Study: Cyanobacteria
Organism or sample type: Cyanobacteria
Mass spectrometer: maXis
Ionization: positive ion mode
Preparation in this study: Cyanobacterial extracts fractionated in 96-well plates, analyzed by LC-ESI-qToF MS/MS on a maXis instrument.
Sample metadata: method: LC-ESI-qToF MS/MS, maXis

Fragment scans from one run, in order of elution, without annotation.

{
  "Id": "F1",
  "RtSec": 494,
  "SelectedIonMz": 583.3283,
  "mz_values": [583.3237, 581.2805, 539.7386, 524.2098, 461.2356, 456.2099, 451.3048, 431.2550, 429.1827, 396.2213, 378.1610, 353.2307, 317.1215, 305.1669, 295.2375, 286.1909, 263.1595, 258.0702, 255.1181, 226.9489, 223.1353, 207.1146, 180.0949, 164.0818, 163.1111, 159.1180, 139.0356, 105.0748],
  "intensity_values": [100, 8, 7, 7, 6, 6, 7, 7, 6, 6, 6, 6, 8, 6, 7, 6, 6, 6, 6, 7, 10, 7, 8, 7, 11, 6, 7, 6]
}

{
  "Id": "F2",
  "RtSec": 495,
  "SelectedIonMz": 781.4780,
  "mz_values": [781.4705, 779.5242, 779.4703, 779.4049, 778.6880, 778.4526, 740.5536, 695.0176, 592.2865, 586.1511, 559.2571, 479.3294, 447.2335, 435.2128, 434.2080, 405.2065, 390.2771, 370.2451, 369.2472, 356.2451, 351.2843, 315.2020, 284.1572, 279.2269, 270.1431, 250.1041, 242.1515, 236.2052],
  "intensity_values": [100, 4, 7, 4, 3, 5, 4, 3, 3, 3, 3, 3, 3, 9, 4, 3, 3, 4, 9, 4, 4, 6, 3, 3, 3, 3, 7, 3]
}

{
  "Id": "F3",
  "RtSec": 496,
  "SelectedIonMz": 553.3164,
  "mz_values": [553.3139, 551.7425, 551.3541, 551.3063, 551.2673, 508.3369, 494.1898, 482.2157, 471.2090, 458.2990, 441.1824, 440.2322, 404.1877, 357.0758, 352.3043, 285.2385, 261.1451, 243.0755, 227.1510, 225.1636, 189.0465, 189.0246, 178.1529, 171.0215, 163.0812, 159.0450, 111.0761, 107.0855],
  "intensity_values": [100, 5, 14, 9, 11, 6, 5, 5, 5, 5, 6, 5, 5, 5, 5, 5, 5, 7, 5, 5, 5, 5, 5, 5, 5, 7, 5, 5]
}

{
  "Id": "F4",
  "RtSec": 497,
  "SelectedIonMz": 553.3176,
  "mz_values": [553.3121, 551.3516, 551.2649, 550.4116, 550.2469, 536.4279, 533.2520, 529.9390, 478.0424, 466.0046, 465.2402, 461.2564, 441.1835, 437.2891, 433.1413, 418.8762, 392.7700, 358.1862, 330.7103, 322.0703, 319.1908, 287.1139, 286.0660, 268.0634, 256.0978, 196.1307, 167.0779, 166.0659],
  "intensity_values": [100, 9, 5, 2, 3, 3, 3, 2, 2, 2, 2, 2, 2, 2, 2, 2, 2, 2, 2, 2, 2, 2, 2, 2, 2, 2, 2, 2]
}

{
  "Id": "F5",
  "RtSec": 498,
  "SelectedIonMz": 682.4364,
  "mz_values": [682.4305, 680.3571, 679.4296, 674.4107, 625.4503, 624.4520, 623.4466, 594.4390, 593.4294, 565.3577, 555.2776, 543.2558, 513.2397, 512.2513, 425.2331, 371.1110, 369.3533, 351.2777, 307.2087, 249.1544, 243.1437, 239.1876, 223.1433, 220.9330, 174.0959, 163.1091, 161.0972, 135.0769],
  "intensity_values": [100, 4, 4, 3, 5, 16, 53, 4, 4, 4, 3, 4, 3, 3, 4, 3, 4, 5, 4, 4, 4, 4, 4, 4, 4, 4, 4, 3]
}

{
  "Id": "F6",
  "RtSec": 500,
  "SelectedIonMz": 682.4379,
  "mz_values": [682.4297, 669.2825, 655.4146, 653.4927, 651.5151, 650.4044, 626.4529, 625.4565, 624.4517, 623.5945, 623.4470, 623.3378, 594.4404, 593.4320, 592.4230, 587.2208, 583.2967, 578.4090, 553.3279, 373.2802, 311.1524, 287.1169, 278.1469, 243.1218, 214.0948, 172.0875, 158.0950, 133.1018],
  "intensity_values": [100, 2, 2, 2, 2, 3, 2, 3, 25, 2, 48, 2, 4, 13, 2, 2, 2, 2, 3, 2, 2, 2, 2, 2, 2, 2, 2, 2]
}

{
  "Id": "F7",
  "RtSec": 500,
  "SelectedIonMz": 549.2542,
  "mz_values": [549.2462, 547.3939, 535.2157, 532.3024, 532.2387, 531.2371, 527.0011, 498.2282, 478.2622, 412.2334, 402.3129, 398.3150, 390.1824, 355.2426, 346.1968, 319.1300, 299.2024, 293.1664, 263.1234, 252.8465, 240.1457, 231.1335, 222.1068, 215.0715, 169.0205, 159.0826, 133.0926, 103.9981],
  "intensity_values": [100, 12, 10, 8, 23, 15, 7, 7, 8, 7, 8, 7, 8, 8, 7, 9, 17, 9, 12, 7, 8, 7, 8, 8, 8, 7, 7, 9]
}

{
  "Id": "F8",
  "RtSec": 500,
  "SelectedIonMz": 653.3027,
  "mz_values": [653.2949, 651.4178, 651.2581, 650.4429, 637.3083, 636.2950, 635.2811, 617.2812, 603.2698, 576.2689, 575.2622, 567.8981, 561.2498, 551.3587, 548.2714, 547.2546, 543.2526, 528.7753, 528.4367, 520.2357, 515.1981, 501.2298, 490.1987, 489.2222, 277.9776, 276.0696, 164.1299, 163.1116],
  "intensity_values": [100, 12, 15, 17, 18, 17, 40, 28, 20, 52, 73, 13, 15, 12, 22, 14, 12, 14, 14, 12, 16, 20, 15, 20, 12, 14, 14, 12]
}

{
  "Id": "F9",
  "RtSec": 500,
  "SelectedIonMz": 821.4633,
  "mz_values": [821.4547, 819.4922, 814.9001, 793.3698, 755.4576, 736.4101, 683.4542, 659.3413, 631.3384, 582.3886, 537.2620, 517.3008, 478.2072, 472.2503, 467.3585, 464.1886, 429.1859, 423.3040, 386.2766, 377.2357, 312.1643, 305.7173, 278.1611, 277.2017, 245.1089, 234.1814, 229.0896, 215.1182],
  "intensity_values": [100, 16, 8, 8, 8, 8, 8, 8, 8, 8, 8, 8, 14, 8, 8, 9, 7, 12, 10, 8, 8, 11, 8, 7, 8, 7, 10, 8]
}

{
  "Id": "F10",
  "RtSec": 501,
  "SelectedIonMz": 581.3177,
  "mz_values": [581.3120, 579.8123, 579.3629, 566.2852, 551.5597, 519.2420, 514.2949, 509.3017, 508.2795, 493.2667, 479.2468, 450.6995, 423.2364, 408.2523, 357.1996, 327.1078, 324.0983, 303.1060, 243.1001, 242.1236, 187.1030, 186.1297, 173.0627, 171.1202, 165.1411, 164.1528, 135.0838, 123.0801],
  "intensity_values": [100, 11, 15, 11, 10, 10, 10, 11, 15, 16, 14, 9, 9, 9, 11, 10, 10, 12, 10, 12, 11, 10, 9, 12, 9, 11, 11, 10]
}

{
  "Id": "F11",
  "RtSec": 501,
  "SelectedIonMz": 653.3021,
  "mz_values": [653.2953, 651.4126, 651.3350, 651.2225, 650.9389, 650.4216, 649.4543, 636.2878, 635.2863, 607.2930, 604.2657, 603.2510, 594.2837, 587.2646, 585.2401, 576.2678, 575.2653, 556.8874, 531.2475, 517.2249, 513.2307, 491.2165, 488.2085, 475.2078, 340.2953, 339.2853, 287.2150, 286.2162],
  "intensity_values": [100, 5, 3, 3, 4, 5, 3, 10, 18, 3, 5, 3, 3, 3, 4, 8, 15, 3, 3, 3, 3, 3, 3, 3, 3, 5, 3, 6]
}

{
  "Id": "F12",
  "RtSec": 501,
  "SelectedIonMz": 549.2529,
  "mz_values": [549.2474, 547.3974, 547.3175, 546.7191, 531.2398, 510.3042, 504.2408, 502.2002, 499.6111, 477.2759, 477.2247, 475.2569, 474.2856, 459.1998, 427.7279, 421.3227, 398.2239, 389.3458, 365.1465, 354.2158, 299.1037, 265.1484, 251.1218, 247.1261, 235.0961, 171.1230, 132.0843, 91.0548],
  "intensity_values": [100, 9, 12, 9, 23, 10, 16, 9, 9, 8, 26, 9, 8, 10, 10, 9, 8, 9, 10, 9, 11, 10, 10, 9, 10, 12, 11, 10]
}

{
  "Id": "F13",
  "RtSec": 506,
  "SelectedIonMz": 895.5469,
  "mz_values": [895.5400, 893.5031, 893.4118, 892.6237, 875.7542, 866.8950, 859.1423, 824.5164, 823.5178, 697.4199, 696.4205, 596.3716, 552.5615, 552.3333, 516.8130, 511.3574, 495.3211, 469.2644, 405.1770, 373.1694, 359.2419, 352.1926, 281.0960, 211.1257, 179.1160, 161.0999, 149.0982, 109.1051],
  "intensity_values": [100, 2, 2, 3, 2, 2, 2, 3, 3, 2, 6, 3, 2, 4, 2, 2, 2, 2, 2, 2, 2, 2, 2, 2, 2, 2, 2, 2]
}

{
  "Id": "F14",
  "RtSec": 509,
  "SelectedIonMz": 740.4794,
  "mz_values": [740.4729, 738.5338, 738.4621, 738.4022, 738.3132, 737.5248, 737.4423, 737.3992, 736.3992, 711.5640, 683.4988, 682.4927, 681.4897, 675.3622, 652.4750, 651.4794, 618.4981, 528.4326, 439.1941, 423.3114, 390.3440, 375.2249, 368.2259, 340.2887, 339.2903, 297.1930, 260.8043, 212.1629],
  "intensity_values": [100, 2, 6, 3, 3, 3, 3, 2, 2, 2, 2, 10, 30, 2, 3, 6, 3, 2, 4, 4, 2, 2, 2, 3, 7, 2, 2, 2]
}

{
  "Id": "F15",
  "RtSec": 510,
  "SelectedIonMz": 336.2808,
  "mz_values": [336.2786, 334.2595, 329.3581, 327.7816, 317.2310, 309.2424, 309.0114, 307.1809, 299.2965, 299.2301, 288.9987, 281.2141, 249.7958, 223.0988, 222.7660, 207.1813, 202.9310, 196.0861, 187.1350, 178.1282, 156.0996, 153.1176, 149.0121, 132.0066, 130.9997, 109.1009, 98.9702, 95.0499],
  "intensity_values": [100, 4, 4, 3, 3, 3, 3, 4, 3, 3, 3, 6, 3, 3, 3, 4, 3, 4, 6, 4, 4, 3, 3, 4, 6, 3, 3, 3]
}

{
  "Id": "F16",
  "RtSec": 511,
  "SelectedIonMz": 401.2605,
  "mz_values": [401.2594, 399.2994, 399.2101, 378.2419, 370.7777, 366.6504, 364.7930, 355.2521, 339.2861, 326.6979, 317.2371, 315.2243, 309.2529, 306.2224, 285.1949, 281.2151, 267.1657, 266.2418, 231.0461, 211.9340, 200.9343, 197.1242, 179.1052, 173.0655, 156.1369, 132.9871, 117.0681, 98.9761],
  "intensity_values": [48, 17, 100, 7, 8, 8, 7, 13, 12, 7, 11, 9, 8, 7, 7, 18, 8, 8, 7, 7, 7, 7, 8, 7, 15, 8, 7, 7]
}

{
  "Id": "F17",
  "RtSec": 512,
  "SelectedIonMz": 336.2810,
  "mz_values": [336.2769, 334.2091, 329.0905, 319.7134, 317.3062, 317.2237, 305.2477, 299.2722, 299.2255, 288.1870, 283.8192, 281.2111, 281.1756, 255.1271, 254.7744, 251.2099, 225.1097, 224.1547, 215.1708, 207.0741, 187.1343, 178.1279, 175.0767, 169.1888, 157.1057, 130.9992, 112.9869, 108.8640],
  "intensity_values": [100, 5, 5, 5, 11, 4, 4, 4, 6, 4, 4, 16, 4, 4, 7, 4, 4, 6, 4, 4, 11, 11, 4, 4, 5, 10, 9, 5]
}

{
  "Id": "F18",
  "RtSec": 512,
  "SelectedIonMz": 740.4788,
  "mz_values": [740.4793, 738.3982, 737.3997, 681.4929, 579.4770, 562.3060, 489.2466, 449.3654, 432.2109, 427.2397, 425.2410, 424.3107, 423.3078, 386.1789, 366.2401, 363.1637, 362.1707, 362.1253, 360.1510, 341.2893, 340.2917, 339.2878, 307.3690, 230.0999, 219.1713, 204.1376, 123.0801, 77.0937],
  "intensity_values": [13, 57, 68, 16, 8, 9, 8, 8, 9, 8, 9, 22, 86, 9, 9, 9, 9, 8, 8, 11, 42, 100, 8, 11, 8, 8, 8, 10]
}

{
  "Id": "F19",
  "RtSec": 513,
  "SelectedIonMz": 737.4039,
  "mz_values": [737.3991, 735.4648, 734.4485, 701.4226, 638.3238, 464.7162, 454.7564, 433.1982, 432.1999, 424.3126, 423.3055, 395.1562, 394.1505, 368.1956, 366.2805, 366.2394, 341.1790, 340.2852, 339.2852, 335.1476, 332.1296, 329.1917, 328.1883, 315.1887, 291.2290, 241.1151, 197.1324, 174.0958],
  "intensity_values": [100, 9, 8, 6, 10, 6, 6, 9, 9, 15, 45, 6, 7, 10, 6, 10, 6, 18, 94, 6, 6, 14, 14, 6, 6, 7, 6, 6]
}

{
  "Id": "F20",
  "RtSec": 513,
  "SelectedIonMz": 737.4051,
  "mz_values": [737.3975, 735.4862, 726.2911, 707.8040, 679.9360, 534.2766, 432.1954, 428.2050, 424.3103, 423.3069, 416.2271, 400.2310, 394.1460, 382.2075, 368.1969, 367.2409, 364.1655, 341.2886, 340.2921, 339.2856, 329.1770, 328.1817, 300.1325, 272.0958, 165.0925, 157.0981, 138.0912, 135.1168],
  "intensity_values": [100, 3, 2, 2, 2, 2, 2, 2, 6, 28, 2, 2, 3, 3, 4, 2, 2, 2, 11, 39, 2, 5, 2, 2, 2, 2, 2, 2]
}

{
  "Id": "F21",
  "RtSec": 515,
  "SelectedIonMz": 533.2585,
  "mz_values": [533.2539, 531.3552, 531.2424, 529.0363, 523.7942, 516.2427, 515.2419, 509.8454, 505.2585, 496.7234, 473.8694, 472.2591, 467.2768, 423.3032, 418.7405, 358.1896, 322.1486, 297.1653, 288.1735, 268.1023, 239.1506, 227.0668, 210.1181, 206.0472, 149.0980, 141.0893, 113.0588, 107.1040],
  "intensity_values": [100, 10, 6, 4, 4, 5, 23, 4, 5, 5, 5, 6, 4, 10, 4, 4, 4, 4, 4, 5, 4, 4, 5, 4, 4, 4, 4, 4]
}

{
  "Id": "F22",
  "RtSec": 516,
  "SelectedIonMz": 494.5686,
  "mz_values": [494.5651, 479.9630, 465.7552, 465.2314, 455.3297, 445.7110, 414.1917, 405.6974, 379.1557, 352.6741, 342.7802, 327.2519, 289.9060, 288.9226, 257.2137, 254.8857, 249.9152, 236.1103, 235.1632, 231.0822, 228.1479, 221.1233, 201.1289, 184.0071, 173.0811, 144.1243, 132.0889, 47.9804],
  "intensity_values": [100, 6, 7, 12, 7, 8, 6, 6, 6, 7, 6, 7, 6, 17, 8, 8, 7, 8, 6, 6, 6, 6, 7, 5, 7, 8, 7, 5]
}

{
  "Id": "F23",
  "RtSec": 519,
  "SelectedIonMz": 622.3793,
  "mz_values": [622.3735, 620.4614, 620.3939, 614.3134, 593.3434, 592.2621, 559.2214, 550.2626, 549.2484, 547.2328, 543.8104, 538.2506, 533.2502, 532.2368, 521.2444, 519.2409, 515.2441, 510.8039, 492.2587, 454.2691, 423.7573, 392.1945, 359.0457, 346.2493, 326.1587, 316.0661, 271.1747, 191.1019],
  "intensity_values": [100, 7, 9, 8, 11, 8, 10, 15, 28, 8, 8, 7, 9, 8, 8, 13, 22, 8, 12, 7, 8, 7, 7, 8, 8, 8, 8, 8]
}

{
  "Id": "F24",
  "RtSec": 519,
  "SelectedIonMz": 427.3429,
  "mz_values": [427.3403, 425.2892, 424.3393, 412.6505, 381.2740, 379.1833, 355.2169, 352.2897, 351.2822, 350.7710, 333.2780, 311.1389, 309.2216, 299.2003, 288.1976, 287.1985, 271.1649, 258.1181, 235.1482, 226.9548, 225.1578, 213.1295, 175.1376, 174.1486, 165.0826, 161.1428, 134.0889, 109.0241],
  "intensity_values": [100, 6, 4, 5, 6, 4, 5, 4, 10, 5, 4, 4, 4, 4, 4, 7, 4, 4, 5, 10, 5, 6, 5, 4, 6, 6, 4, 4]
}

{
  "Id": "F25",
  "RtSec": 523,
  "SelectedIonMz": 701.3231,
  "mz_values": [701.3196, 699.3638, 697.4247, 684.3260, 683.3020, 641.3008, 639.2605, 624.3332, 623.2852, 598.2962, 595.2469, 568.2787, 567.2555, 552.2855, 540.2449, 527.3265, 515.7864, 513.2467, 430.9326, 401.1409, 382.2162, 343.1049, 285.8341, 226.9503, 195.1315, 159.0803, 149.1007, 117.0725],
  "intensity_values": [100, 13, 10, 15, 9, 11, 9, 9, 12, 13, 15, 10, 14, 15, 13, 10, 11, 17, 10, 10, 11, 10, 9, 10, 9, 10, 11, 10]
}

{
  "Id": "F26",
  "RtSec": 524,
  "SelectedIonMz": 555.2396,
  "mz_values": [555.2349, 553.7078, 553.2540, 552.3510, 552.2720, 538.2349, 537.2266, 536.2084, 525.2664, 515.2432, 508.1862, 501.7890, 423.3557, 422.3618, 413.2366, 301.2101, 257.2457, 249.9059, 217.0904, 206.0874, 179.0972, 173.0812, 171.0007, 150.0133, 147.1193, 131.0952, 128.9580, 118.0737],
  "intensity_values": [100, 10, 9, 8, 16, 16, 49, 11, 8, 9, 8, 7, 8, 9, 7, 34, 10, 8, 8, 8, 8, 8, 7, 7, 9, 7, 8, 8]
}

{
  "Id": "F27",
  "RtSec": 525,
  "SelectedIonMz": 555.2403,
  "mz_values": [555.2348, 553.3682, 552.3724, 552.2563, 538.2254, 537.2270, 523.1977, 522.1849, 508.1784, 499.2423, 493.2526, 483.2655, 413.8589, 390.2223, 372.0923, 371.0948, 320.2122, 313.1948, 302.2100, 301.2122, 299.1980, 295.1880, 277.1359, 224.0721, 223.1376, 223.0536, 187.1142, 141.0895],
  "intensity_values": [100, 12, 6, 9, 8, 37, 9, 6, 7, 6, 5, 6, 7, 6, 9, 6, 5, 6, 21, 81, 6, 10, 6, 5, 5, 5, 6, 5]
}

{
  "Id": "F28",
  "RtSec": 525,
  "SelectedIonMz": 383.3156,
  "mz_values": [383.3127, 381.2876, 380.4322, 373.2154, 373.0462, 368.2070, 367.1690, 361.2665, 361.1304, 342.2468, 341.1998, 340.7091, 340.2904, 325.3540, 313.2019, 303.2278, 301.2058, 299.2072, 296.1998, 295.1944, 293.1073, 289.0361, 216.0507, 215.0485, 201.1715, 192.0522, 189.1561, 107.0835],
  "intensity_values": [100, 6, 3, 3, 4, 3, 3, 3, 5, 4, 5, 3, 4, 3, 5, 3, 3, 3, 7, 11, 3, 3, 4, 4, 3, 3, 3, 3]
}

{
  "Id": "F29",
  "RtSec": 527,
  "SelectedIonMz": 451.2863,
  "mz_values": [451.2834, 449.4208, 449.3125, 433.3693, 427.2920, 423.2206, 418.3502, 408.3438, 407.1502, 405.7579, 383.3062, 381.2638, 354.8756, 351.2034, 349.1327, 343.2244, 338.3181, 336.1252, 308.7877, 305.1160, 304.2683, 304.1191, 276.1428, 203.0417, 173.0734, 157.1458, 144.0934, 141.1273],
  "intensity_values": [100, 9, 9, 7, 7, 8, 9, 7, 11, 11, 7, 7, 9, 8, 8, 18, 8, 8, 9, 7, 8, 7, 7, 7, 10, 9, 8, 7]
}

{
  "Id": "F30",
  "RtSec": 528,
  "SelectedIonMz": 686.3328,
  "mz_values": [686.3243, 684.6477, 684.4250, 683.4268, 682.4359, 682.0034, 668.3080, 667.3115, 654.3121, 639.3085, 635.2930, 626.3111, 608.2928, 607.2924, 595.2809, 562.2535, 549.8270, 539.2765, 535.2302, 516.3370, 507.2438, 502.2834, 375.1320, 369.2000, 322.1771, 297.2202, 275.1246, 153.0535],
  "intensity_values": [100, 46, 18, 65, 26, 17, 57, 28, 19, 18, 58, 23, 44, 96, 20, 22, 17, 17, 16, 16, 16, 15, 18, 15, 15, 16, 16, 15]
}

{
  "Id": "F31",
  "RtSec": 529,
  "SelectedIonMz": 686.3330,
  "mz_values": [686.3267, 684.7919, 684.6404, 684.4237, 683.4241, 682.4059, 681.4315, 668.3167, 667.3090, 653.2963, 637.2925, 636.2938, 635.2962, 618.4033, 608.2825, 607.2930, 576.2631, 561.3669, 547.4028, 419.1599, 371.1566, 337.0484, 241.1027, 235.1386, 221.1320, 217.1634, 149.0955, 105.0704],
  "intensity_values": [100, 7, 16, 11, 39, 16, 8, 13, 21, 8, 7, 12, 7, 9, 12, 40, 9, 7, 9, 7, 9, 7, 8, 7, 7, 8, 8, 7]
}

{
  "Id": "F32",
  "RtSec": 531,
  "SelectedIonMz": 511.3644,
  "mz_values": [511.3593, 509.5892, 509.4471, 508.5848, 508.5469, 508.2430, 494.3914, 470.2247, 468.3363, 416.2604, 398.2678, 395.2273, 370.6896, 320.6646, 308.9660, 303.7270, 279.8027, 270.2381, 261.1356, 256.2699, 206.1103, 197.0768, 191.1430, 187.0815, 174.1275, 163.1143, 155.0818, 131.0913],
  "intensity_values": [100, 9, 5, 14, 12, 8, 5, 5, 5, 5, 5, 5, 6, 5, 5, 7, 5, 6, 5, 5, 5, 5, 7, 5, 5, 8, 5, 5]
}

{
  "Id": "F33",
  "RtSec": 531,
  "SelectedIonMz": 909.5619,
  "mz_values": [909.5558, 907.4227, 837.5193, 836.4091, 791.4771, 770.8516, 757.5319, 745.5233, 710.4174, 596.3549, 587.6508, 578.2231, 537.3273, 514.2234, 512.3567, 481.6873, 398.2662, 397.3072, 353.0707, 300.2063, 288.2009, 286.9926, 281.1860, 243.9452, 226.9501, 184.0829, 161.0417, 142.0580],
  "intensity_values": [100, 12, 13, 10, 10, 10, 10, 12, 11, 10, 11, 11, 11, 12, 15, 13, 10, 10, 10, 11, 11, 13, 10, 12, 10, 10, 11, 10]
}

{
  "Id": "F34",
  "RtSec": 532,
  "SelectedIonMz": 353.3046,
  "mz_values": [353.3032, 351.2882, 351.1719, 350.7969, 349.2405, 337.1184, 334.2668, 332.3048, 331.2970, 314.2887, 313.1712, 303.2672, 294.1747, 287.2489, 280.1557, 275.0788, 263.1947, 247.2107, 246.1166, 218.1709, 213.0597, 194.1235, 189.1287, 189.0822, 187.0624, 183.1363, 130.9728],
  "intensity_values": [100, 23, 6, 7, 6, 6, 6, 6, 6, 7, 6, 11, 7, 9, 7, 7, 8, 8, 5, 7, 6, 8, 6, 6, 5, 7, 6]
}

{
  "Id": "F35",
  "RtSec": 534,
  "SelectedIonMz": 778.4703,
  "mz_values": [778.4612, 776.5790, 776.4285, 776.0637, 670.3119, 651.2704, 617.1660, 608.3307, 602.7740, 595.3260, 435.2000, 425.0804, 407.1250, 406.2059, 399.2644, 370.2520, 369.2516, 325.2275, 325.1254, 307.1488, 277.0887, 237.0956, 190.1203, 176.1050, 163.1139, 157.1005, 154.0274, 149.0832],
  "intensity_values": [100, 7, 13, 8, 8, 8, 8, 11, 9, 9, 10, 11, 7, 7, 7, 18, 25, 8, 8, 7, 8, 7, 8, 9, 7, 8, 10, 8]
}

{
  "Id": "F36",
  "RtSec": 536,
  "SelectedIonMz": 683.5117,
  "mz_values": [683.5034, 681.4982, 681.4235, 681.2954, 680.4201, 669.8704, 654.4924, 653.4839, 651.4781, 633.4012, 623.3137, 617.2021, 603.4411, 591.4732, 575.2214, 547.2126, 538.4257, 462.1075, 413.2447, 398.0176, 369.2885, 360.2269, 354.3053, 353.3027, 314.1511, 231.1066, 174.1380, 167.0728],
  "intensity_values": [100, 11, 26, 8, 42, 6, 13, 9, 8, 6, 6, 7, 7, 7, 6, 6, 6, 6, 6, 9, 6, 6, 12, 35, 6, 6, 6, 6]
}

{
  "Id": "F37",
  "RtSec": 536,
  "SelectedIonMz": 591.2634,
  "mz_values": [591.2586, 588.3428, 564.8579, 562.2332, 531.2375, 519.2678, 517.2651, 516.3738, 503.2101, 487.2657, 485.3414, 478.3471, 478.2339, 473.2303, 460.2355, 433.7380, 423.7161, 369.2578, 318.1924, 307.2368, 301.2762, 265.1842, 259.1197, 254.1651, 198.1483, 186.1408, 185.0943, 174.0566],
  "intensity_values": [100, 8, 8, 11, 19, 10, 8, 8, 8, 9, 11, 8, 9, 15, 8, 7, 9, 8, 7, 7, 8, 8, 7, 8, 8, 7, 9, 9]
}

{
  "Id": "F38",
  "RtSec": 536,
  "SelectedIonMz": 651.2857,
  "mz_values": [651.2803, 649.4455, 645.2621, 592.2847, 563.3311, 563.2269, 552.2717, 551.2583, 550.2558, 535.2308, 534.2441, 504.2465, 501.2259, 492.2452, 491.2427, 490.2235, 486.5391, 448.2696, 414.4351, 406.3312, 379.2039, 345.1907, 341.1610, 338.1789, 323.1570, 286.2310, 151.1073, 149.0908],
  "intensity_values": [100, 9, 6, 8, 7, 8, 10, 34, 52, 16, 5, 6, 10, 11, 16, 6, 6, 5, 5, 6, 5, 5, 6, 5, 6, 7, 6, 6]
}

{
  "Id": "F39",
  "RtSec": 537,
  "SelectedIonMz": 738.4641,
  "mz_values": [738.4609, 736.4584, 735.6557, 735.4596, 722.9928, 720.4908, 710.4062, 708.4447, 706.4287, 679.4945, 674.4379, 572.3885, 571.3817, 443.2193, 386.8644, 378.2500, 374.2193, 366.3061, 362.9293, 361.1835, 351.2484, 272.1819, 221.0822, 192.0771, 184.0668, 181.1247, 155.0795, 151.0781],
  "intensity_values": [100, 2, 1, 2, 1, 1, 1, 4, 1, 2, 2, 1, 2, 1, 1, 1, 2, 2, 1, 2, 1, 1, 1, 1, 1, 1, 1, 1]
}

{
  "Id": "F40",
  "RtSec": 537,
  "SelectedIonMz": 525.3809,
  "mz_values": [525.3770, 523.6008, 523.4449, 523.3540, 522.5964, 488.4159, 431.8834, 301.2661, 285.1218, 284.1127, 267.1814, 258.2141, 246.2292, 226.2283, 215.1537, 197.2266, 191.1459, 189.0960, 188.0930, 187.0558, 184.0074, 170.0756, 168.0843, 156.1396, 155.1761, 151.9699, 121.1034, 115.0389],
  "intensity_values": [100, 25, 6, 11, 47, 4, 5, 4, 6, 17, 5, 5, 4, 5, 4, 8, 4, 5, 11, 9, 4, 4, 4, 5, 4, 4, 4, 4]
}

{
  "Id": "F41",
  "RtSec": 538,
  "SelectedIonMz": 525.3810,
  "mz_values": [525.3773, 523.6023, 523.3611, 522.5958, 515.2355, 507.8623, 488.7901, 441.1396, 429.3232, 341.1799, 325.2288, 317.2067, 301.6844, 287.2560, 286.1069, 285.1920, 285.1165, 284.1131, 212.0850, 197.2282, 196.0781, 188.1313, 188.0914, 187.0587, 165.1211, 154.0848, 145.1059, 140.0726],
  "intensity_values": [100, 6, 6, 12, 1, 1, 1, 1, 1, 1, 1, 1, 1, 1, 1, 1, 3, 10, 1, 3, 1, 1, 3, 2, 1, 1, 1, 1]
}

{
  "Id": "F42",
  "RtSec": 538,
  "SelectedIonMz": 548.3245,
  "mz_values": [548.3199, 546.3804, 546.3139, 546.2595, 522.7347, 505.2617, 503.2440, 488.2462, 479.7965, 478.2722, 477.3733, 477.2661, 466.3120, 461.2426, 446.2896, 419.1774, 395.2133, 289.1887, 285.1348, 247.1265, 213.1646, 210.1100, 210.0724, 196.8927, 192.0800, 146.0737, 137.0971, 128.0738],
  "intensity_values": [100, 4, 6, 3, 4, 4, 6, 5, 4, 4, 4, 7, 7, 4, 3, 4, 3, 3, 4, 3, 3, 3, 21, 4, 3, 3, 5, 3]
}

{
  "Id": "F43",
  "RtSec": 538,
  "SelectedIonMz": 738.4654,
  "mz_values": [738.4590, 736.3710, 735.9639, 719.2253, 708.4719, 708.4269, 706.4354, 703.4974, 673.4872, 571.4100, 531.2143, 435.1324, 354.3101, 353.3143, 341.1059, 333.1293, 315.1506, 226.9684, 208.1155, 197.1301, 168.9459, 166.0700, 158.9625, 138.0635, 123.0804, 121.0268, 107.0898, 104.9851],
  "intensity_values": [100, 6, 5, 5, 7, 7, 6, 6, 6, 5, 6, 6, 6, 6, 5, 5, 5, 5, 6, 5, 5, 5, 6, 5, 5, 5, 5, 5]
}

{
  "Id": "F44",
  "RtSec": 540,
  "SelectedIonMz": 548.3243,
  "mz_values": [548.3175, 546.3874, 545.3636, 539.8631, 530.1729, 529.3575, 527.4040, 521.2602, 507.2833, 489.0359, 483.2086, 481.3922, 478.3559, 460.3381, 421.1964, 406.2431, 388.7454, 381.7259, 380.7194, 353.3018, 351.2071, 338.1717, 314.1229, 304.1677, 210.1242, 185.1267, 171.1179, 133.1134],
  "intensity_values": [100, 9, 11, 6, 6, 6, 7, 7, 7, 7, 6, 12, 8, 6, 6, 7, 7, 7, 6, 10, 8, 9, 6, 6, 8, 7, 6, 7]
}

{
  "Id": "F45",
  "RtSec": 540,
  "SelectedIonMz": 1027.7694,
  "mz_values": [1016.6968, 745.4354, 737.4377, 727.3834, 566.2780, 526.3795, 526.3392, 525.3753, 524.3694, 523.3154, 477.7423, 465.2146, 459.2925, 448.9821, 430.2179, 428.3458, 379.2839, 379.2103, 374.2174, 271.1124, 270.1825, 249.1578, 243.1036, 219.1156, 199.1526, 182.0982, 179.1079, 171.1167],
  "intensity_values": [9, 9, 10, 9, 9, 63, 11, 100, 10, 13, 10, 10, 9, 9, 9, 9, 10, 10, 11, 9, 11, 9, 9, 10, 10, 11, 10, 10]
}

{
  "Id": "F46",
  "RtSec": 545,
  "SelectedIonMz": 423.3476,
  "mz_values": [423.3442, 421.2994, 420.8282, 408.3472, 407.3223, 393.3022, 387.3629, 385.2329, 383.2667, 366.2613, 365.2603, 357.3200, 353.4031, 353.2977, 338.3029, 327.2337, 257.1082, 236.0949, 229.1227, 206.9996, 200.9567, 199.0006, 191.1070, 187.0486, 183.1172, 173.0920, 125.0931, 121.1009],
  "intensity_values": [100, 10, 8, 6, 6, 8, 8, 12, 7, 6, 9, 7, 9, 6, 7, 9, 8, 7, 8, 9, 7, 7, 8, 7, 8, 6, 8, 7]
}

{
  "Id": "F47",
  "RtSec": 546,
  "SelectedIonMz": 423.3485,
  "mz_values": [421.3643, 421.3047, 421.2424, 416.3249, 407.3327, 403.1237, 394.2975, 389.3613, 387.4785, 381.2724, 371.7130, 366.2005, 363.2586, 353.3113, 349.2550, 328.2426, 304.0840, 301.0341, 284.1604, 269.2473, 256.2664, 254.1426, 220.9346, 205.0799, 201.1599, 180.1827, 158.9772, 149.0956],
  "intensity_values": [48, 55, 52, 31, 33, 30, 29, 32, 31, 28, 28, 32, 35, 100, 31, 32, 31, 29, 27, 29, 35, 27, 28, 34, 30, 32, 30, 29]
}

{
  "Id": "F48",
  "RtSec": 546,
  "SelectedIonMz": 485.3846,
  "mz_values": [485.3798, 483.8206, 483.5230, 483.2584, 482.5158, 482.2852, 457.3235, 440.2778, 437.3261, 436.1948, 435.3307, 403.2276, 399.3007, 380.3967, 376.2237, 374.2190, 361.2396, 342.2349, 322.1629, 311.1841, 304.6777, 237.0929, 203.0953, 197.1939, 189.0765, 180.1186, 129.0528, 116.9194],
  "intensity_values": [100, 6, 5, 5, 5, 5, 4, 5, 5, 6, 5, 6, 5, 5, 4, 4, 4, 5, 6, 5, 4, 5, 5, 5, 4, 7, 6, 6]
}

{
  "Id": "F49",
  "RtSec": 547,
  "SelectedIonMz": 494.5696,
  "mz_values": [494.5654, 462.3553, 454.1158, 452.2347, 449.2401, 424.3362, 415.2617, 395.7929, 381.3053, 360.2606, 326.1870, 291.1815, 288.9171, 270.9744, 267.1093, 242.2817, 238.1022, 226.9518, 212.0816, 201.8572, 196.1331, 195.1423, 193.1924, 175.0820, 168.0671, 156.1368, 137.0944, 78.8935],
  "intensity_values": [100, 3, 2, 2, 2, 2, 2, 2, 2, 2, 2, 3, 3, 3, 3, 3, 2, 2, 2, 2, 2, 2, 3, 2, 2, 3, 2, 3]
}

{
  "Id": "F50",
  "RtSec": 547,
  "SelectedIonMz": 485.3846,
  "mz_values": [485.3796, 482.7357, 482.5281, 473.7784, 473.1895, 465.0210, 454.2600, 452.2982, 444.3212, 439.2637, 437.2537, 427.2198, 421.0652, 420.3631, 399.1616, 394.1909, 361.1602, 318.2170, 299.1999, 288.9207, 286.2039, 271.8925, 227.0939, 224.0241, 201.0442, 168.0775, 156.1368, 146.0757],
  "intensity_values": [100, 4, 8, 4, 6, 4, 4, 5, 5, 5, 4, 4, 4, 4, 4, 5, 4, 5, 4, 5, 5, 5, 4, 4, 4, 5, 4, 4]
}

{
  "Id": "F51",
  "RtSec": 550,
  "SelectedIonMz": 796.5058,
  "mz_values": [796.5020, 794.4285, 794.3718, 793.4866, 768.4868, 766.4885, 765.4519, 727.5130, 609.2874, 570.3824, 557.4518, 511.2449, 479.2881, 469.5218, 452.9467, 420.9434, 401.3442, 373.1194, 328.2288, 320.8680, 281.1394, 244.1413, 243.1223, 230.1215, 223.1079, 217.1170, 178.1398, 171.1180],
  "intensity_values": [100, 11, 7, 9, 7, 7, 6, 7, 6, 7, 6, 6, 6, 6, 6, 6, 8, 6, 6, 13, 7, 6, 6, 7, 9, 7, 6, 6]
}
